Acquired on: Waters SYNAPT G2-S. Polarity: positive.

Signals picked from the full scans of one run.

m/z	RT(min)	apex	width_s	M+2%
447.268	21.10	2.4e2	2	-
175.627	21.10	1.5e2	2	-
157.974	21.10	2.9e2	1	-
492.278	21.10	2.2e2	3	-
205.161	21.10	1.4e2	4	-
187.126	21.11	1.4e2	2	-
514.292	21.11	1.7e2	1	-
155.975	21.11	1.6e2	2	-
129.102	21.12	1.6e2	2	-
194.117	21.13	2.0e2	2	-
558.321	21.17	1.5e2	4	-
240.233	21.19	2.2e2	2	-
301.286	21.19	1.8e2	1	-
150.113	21.20	2.3e2	2	-
59.060	21.21	2.1e2	2	-
256.963	21.21	1.7e2	3	-
513.304	21.21	1.3e2	2	-
139.123	21.22	2.4e2	1	-
448.255	21.22	1.9e2	1	-
244.644	21.22	1.5e2	2	-
331.213	21.22	2.3e2	3	-
199.179	21.23	1.9e2	2	-
301.284	21.23	1.3e2	2	-
492.280	21.24	2.0e2	2	-
256.964	21.24	1.8e2	2	-
308.709	21.25	1.3e2	2	-
125.107	21.25	1.4e2	2	-
421.233	21.26	1.6e2	2	-
448.249	21.26	2.1e2	1	-
149.022	21.27	1.3e2	2	-
240.232	21.27	1.3e2	5	-
175.626	21.28	2.4e2	1	-
786.228	21.28	1.5e2	2	-
171.112	21.29	2.7e2	2	-
463.246	21.29	1.7e2	2	-
514.296	21.29	1.7e2	2	-
331.213	21.31	2.1e2	2	-
229.050	21.31	1.3e2	5	-
325.212	21.32	1.8e2	6	-
157.975	21.32	1.4e2	2	-
448.252	21.32	1.6e2	2	-
513.314	21.32	1.4e2	2	-
129.103	21.33	2.8e2	1	-
187.125	21.33	2.0e2	1	-
150.112	21.33	1.5e2	2	-
155.974	21.33	2.3e2	2	-
240.230	21.33	2.0e2	5	-
448.259	21.33	1.4e2	6	-
205.161	21.34	2.0e2	3	-
331.211	21.35	1.3e2	4	-
194.117	21.35	2.4e2	2	-
139.125	21.36	2.6e2	2	-
492.280	21.36	1.5e2	3	-
301.281	21.39	1.9e2	3	-
125.107	21.39	1.6e2	3	-
171.112	21.40	1.8e2	1	-
279.093	21.41	2.2e2	2	-
139.122	21.42	1.8e2	1	-
142.036	21.42	1.4e2	2	-
150.113	21.45	2.4e2	2	-
279.092	21.45	2.2e2	1	-
345.285	21.46	2.0e2	2	-
139.123	21.46	1.7e2	2	-
256.965	21.46	1.5e2	1	-
240.234	21.48	1.8e2	1	-
331.213	21.49	1.9e2	1	-
153.139	21.49	1.5e2	1	-
171.149	21.49	2.9e2	2	-
279.094	21.49	1.5e2	2	-
291.136	21.50	2.6e2	2	-
129.102	21.50	1.9e2	3	-
345.282	21.50	2.0e2	1	-
111.092	21.50	2.8e2	1	-
157.975	21.52	1.6e2	1	-
447.247	21.55	2.5e2	1	-
199.179	21.60	1.6e2	3	-
155.974	21.60	1.4e2	2	-
194.116	21.61	1.6e2	3	-
104.992	21.61	1.5e2	2	-
477.262	21.62	1.4e2	2	-
331.213	21.62	1.6e2	3	-
291.138	21.62	2.7e2	2	-
492.277	21.63	1.5e2	2	-
279.092	21.63	1.7e2	2	-
147.010	21.63	1.4e2	2	-
345.282	21.64	2.8e2	1	-
331.214	21.64	2.7e2	2	-
447.271	21.64	1.6e2	1	-
301.286	21.64	1.3e2	2	-
325.211	21.65	1.9e2	1	-
513.311	21.65	1.3e2	4	-
187.126	21.65	1.5e2	3	-
279.090	21.66	1.7e2	2	-
157.974	21.67	1.6e2	6	-
171.110	21.68	1.7e2	2	-
308.707	21.68	1.8e2	2	-
150.112	21.68	1.3e2	1	-
59.061	21.68	1.7e2	1	-
171.149	21.69	2.8e2	1	-
129.102	21.69	1.6e2	4	-
175.626	21.69	1.4e2	1	-
199.181	21.69	1.3e2	1	-
301.283	21.70	1.9e2	1	-
256.963	21.71	2.2e2	1	-
125.107	21.71	1.5e2	5	-
333.146	21.72	1.4e2	2	-
139.123	21.74	3.0e2	7	-
342.723	21.74	1.3e2	2	-
388.178	21.74	1.3e2	2	-
187.128	21.74	1.5e2	1	-
331.214	21.75	1.8e2	1	-
240.233	21.75	1.8e2	4	-
503.282	21.75	1.4e2	1	-
157.974	21.76	2.4e2	5	-
171.149	21.77	2.8e2	3	-
256.964	21.78	1.9e2	1	-
513.308	21.78	1.4e2	3	-
153.139	21.78	1.3e2	1	-
558.319	21.78	1.5e2	2	-
194.117	21.79	2.0e2	7	-
187.125	21.79	1.4e2	4	-
199.180	21.80	2.4e2	2	-
301.284	21.80	1.5e2	5	-
171.113	21.82	1.9e2	4	-
331.212	21.83	1.4e2	4	-
125.108	21.83	1.3e2	2	-
279.093	21.84	2.4e2	6	-
491.271	21.85	2.1e2	1	-
180.977	21.86	1.6e2	1	-
448.255	21.86	2.9e2	1	-
331.212	21.86	2.6e2	1	-
155.973	21.86	2.4e2	1	-
124.024	21.86	1.7e2	2	-
365.211	21.87	1.5e2	1	-
342.721	21.87	1.5e2	1	-
256.964	21.88	2.0e2	1	-
149.023	21.88	1.4e2	2	-
448.248	21.88	2.1e2	1	-
139.122	21.89	2.1e2	2	-
325.211	21.89	1.9e2	4	-
240.232	21.89	2.3e2	3	-
345.285	21.89	1.8e2	3	-
463.244	21.89	1.4e2	2	-
448.256	21.90	1.4e2	1	-
139.124	21.91	2.3e2	3	-
492.278	21.91	2.2e2	2	-
194.117	21.91	1.8e2	1	-
59.061	21.91	1.5e2	1	-
448.254	21.92	2.9e2	2	-
446.271	21.92	2.4e2	3	-
129.101	21.92	1.7e2	2	-
125.107	21.93	1.9e2	8	-
194.116	21.93	1.5e2	3	-
391.203	21.94	1.3e2	2	-
256.961	21.94	1.4e2	1	-
388.176	21.94	1.4e2	2	-
513.313	21.95	1.9e2	1	-
256.965	21.95	1.4e2	1	-
477.264	21.96	1.8e2	3	-
155.975	21.96	1.3e2	3	-
199.181	21.97	1.9e2	3	-
124.024	21.97	1.4e2	3	-
345.285	21.97	2.8e2	1	-
229.049	21.98	1.8e2	1	-
171.114	21.99	1.3e2	2	-
279.092	21.99	2.2e2	1	-
171.149	21.99	2.4e2	2	-
492.280	22.00	1.8e2	1	-
421.233	22.00	1.3e2	4	-
463.246	22.00	1.6e2	4	-
149.024	22.00	1.4e2	2	-
175.626	22.01	1.6e2	1	-
240.232	22.05	2.1e2	4	-
342.721	22.05	1.7e2	3	-
256.963	22.06	2.0e2	4	-
157.975	22.06	1.9e2	2	-
301.283	22.07	1.9e2	2	-
59.061	22.07	1.4e2	2	-
325.212	22.07	1.5e2	5	-
279.092	22.08	2.0e2	2	-
421.234	22.08	1.7e2	1	-
301.288	22.09	1.5e2	1	-
194.117	22.09	1.4e2	3	-
503.279	22.09	1.3e2	1	-
448.255	22.09	2.1e2	2	-
171.112	22.10	1.7e2	3	-
291.134	22.10	1.9e2	3	-
513.310	22.11	1.4e2	1	-
150.112	22.12	1.5e2	2	-
301.283	22.13	1.9e2	2	-
129.101	22.14	2.3e2	3	-
98.962	22.14	1.8e2	2	-
139.123	22.14	2.0e2	1	-
194.117	22.15	1.7e2	2	-
157.975	22.15	1.7e2	1	-
342.720	22.16	1.4e2	2	-
171.149	22.16	2.1e2	2	-
240.233	22.18	2.4e2	2	-
477.263	22.18	1.4e2	1	-
345.283	22.19	2.5e2	4	-
